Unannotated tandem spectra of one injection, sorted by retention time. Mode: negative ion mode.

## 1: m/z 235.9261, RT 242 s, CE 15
- major (> 30 %): 57.9516; 99.9236; 101.9390; 103.9504; 131.8943; 172.8866; 218.8613; 220.8613

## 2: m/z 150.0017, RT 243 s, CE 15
- major (> 30 %): 150.0019
- moderate (5–30 %): 66.9409; 87.9934; 122.0082; 128.0233; 128.0618; 138.8273

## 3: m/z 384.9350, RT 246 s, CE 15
- major (> 30 %): 124.9367; 163.9699; 206.8996; 208.8648; 225.8691; 243.8810
- moderate (5–30 %): 84.9384; 112.9815; 112.9863; 137.0986; 188.8416; 189.8349; 203.7698; 209.8737; 226.8766; 228.8958; 251.8818; 252.0929; 268.8305; 273.8595; 285.2562; 352.0780; 357.8301; 366.2082

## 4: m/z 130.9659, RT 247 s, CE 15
- major (> 30 %): 70.5222

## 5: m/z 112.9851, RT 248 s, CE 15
- major (> 30 %): 53.9587; 55.9375; 99.9245
- moderate (5–30 %): 84.8750; 105.0473

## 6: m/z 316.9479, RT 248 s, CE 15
- major (> 30 %): 116.9282; 210.8756; 226.8717; 228.8891; 271.2249
- moderate (5–30 %): 211.8854; 227.8734; 228.8960; 229.8980

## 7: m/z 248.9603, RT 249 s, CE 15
- major (> 30 %): 102.0426; 159.8916; 171.9707; 205.0384; 207.0991

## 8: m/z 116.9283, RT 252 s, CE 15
- major (> 30 %): 65.3202; 99.9248; 99.9292; 116.9276

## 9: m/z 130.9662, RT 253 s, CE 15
- major (> 30 %): 131.0514

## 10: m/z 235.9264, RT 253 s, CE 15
- major (> 30 %): 57.9497; 101.9395; 102.9502; 131.8963; 143.8920; 159.8949; 192.9070; 216.8671; 219.8623; 220.8555
- moderate (5–30 %): 160.9415

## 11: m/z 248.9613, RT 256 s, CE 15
- major (> 30 %): 51.9406; 109.0769; 116.0507; 116.9272; 121.9818; 132.0179; 142.9137; 183.0788; 215.0182; 234.1040

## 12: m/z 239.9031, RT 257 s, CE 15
- major (> 30 %): 148.9007; 150.9151; 151.9216; 153.0910; 165.9047; 166.9114; 172.9904; 220.8583; 221.8597; 222.8577
- moderate (5–30 %): 130.9645; 161.8981

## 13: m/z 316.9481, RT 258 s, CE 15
- major (> 30 %): 116.9284; 181.0733; 206.8728; 209.0928; 227.8761; 228.8949; 271.8773; 272.8878; 281.8275; 283.8330
- moderate (5–30 %): 228.8856; 265.0957

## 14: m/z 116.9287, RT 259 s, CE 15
- major (> 30 %): 99.9247; 116.9271
- moderate (5–30 %): 76.9807; 83.0034; 110.0804

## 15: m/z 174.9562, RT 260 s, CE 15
- major (> 30 %): 106.9628; 107.0670; 116.9269; 159.8896
- moderate (5–30 %): 130.9681; 134.0582

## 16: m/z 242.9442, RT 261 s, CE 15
- major (> 30 %): 86.9782; 106.0663; 116.9289; 132.9027; 162.8918; 174.9557; 207.8651; 208.8639
- moderate (5–30 %): 134.0599

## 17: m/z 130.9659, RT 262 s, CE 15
- major (> 30 %): 58.5395

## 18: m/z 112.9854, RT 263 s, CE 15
- major (> 30 %): 72.0008; 78.1068; 92.0070

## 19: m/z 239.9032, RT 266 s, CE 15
- major (> 30 %): 86.9777; 130.9666; 131.8987; 132.9051; 151.8866
- moderate (5–30 %): 118.9015; 118.9656; 150.9107; 160.8924; 162.8951; 177.0927; 177.9130; 224.8607; 234.1579

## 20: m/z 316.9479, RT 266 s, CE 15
- major (> 30 %): 92.0257; 112.9840; 114.9853; 134.0618; 157.0116; 161.9240; 162.0553; 168.9794; 182.8755; 206.0442; 208.8656; 209.8767; 214.9271; 228.8943; 232.0642; 244.8891; 274.0661
- moderate (5–30 %): 108.0435; 180.1699

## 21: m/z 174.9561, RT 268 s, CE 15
- major (> 30 %): 57.9314; 102.9711; 107.9450; 114.0176; 160.8983; 164.1931; 170.1669

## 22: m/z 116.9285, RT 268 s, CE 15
- major (> 30 %): 53.4450; 99.9266; 116.9294
- moderate (5–30 %): 100.2626

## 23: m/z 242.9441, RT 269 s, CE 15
- major (> 30 %): 130.9668; 173.0822; 174.9543; 180.8698; 207.1247; 208.8678
- moderate (5–30 %): 224.8595; 227.0626

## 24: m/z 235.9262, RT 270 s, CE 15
- major (> 30 %): 101.9403; 144.8687; 220.8574
- moderate (5–30 %): 146.9048; 147.9002; 160.8951; 217.8633

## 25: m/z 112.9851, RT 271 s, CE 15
- major (> 30 %): 52.7580; 53.4051; 66.7925; 75.0418; 84.4316; 92.5698; 96.7797; 99.9237; 102.0539; 104.5524
- moderate (5–30 %): 81.6832

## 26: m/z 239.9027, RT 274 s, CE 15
- major (> 30 %): 57.0223; 132.9051; 150.9149; 161.8950; 165.9186; 167.8928; 194.9046; 207.8583; 222.8654
- moderate (5–30 %): 102.9727; 130.9653; 149.9045; 149.9197; 203.8652; 206.8722

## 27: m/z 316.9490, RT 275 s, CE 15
- major (> 30 %): 112.9856; 191.8638; 202.9043; 206.8980; 208.8680; 225.8702; 234.8729; 272.8830; 277.0309; 280.7998
- moderate (5–30 %): 112.9904; 180.9184; 197.1195; 227.8836; 253.8513

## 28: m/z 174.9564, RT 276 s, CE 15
- major (> 30 %): 86.9770; 128.9530; 165.1554
- moderate (5–30 %): 102.9708

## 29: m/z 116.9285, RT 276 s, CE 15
- major (> 30 %): 72.5524; 88.0411; 99.9256; 100.1676
- moderate (5–30 %): 99.9291

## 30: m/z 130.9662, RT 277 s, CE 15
- major (> 30 %): 53.1982

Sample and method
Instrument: Waters SYNAPT G2-S
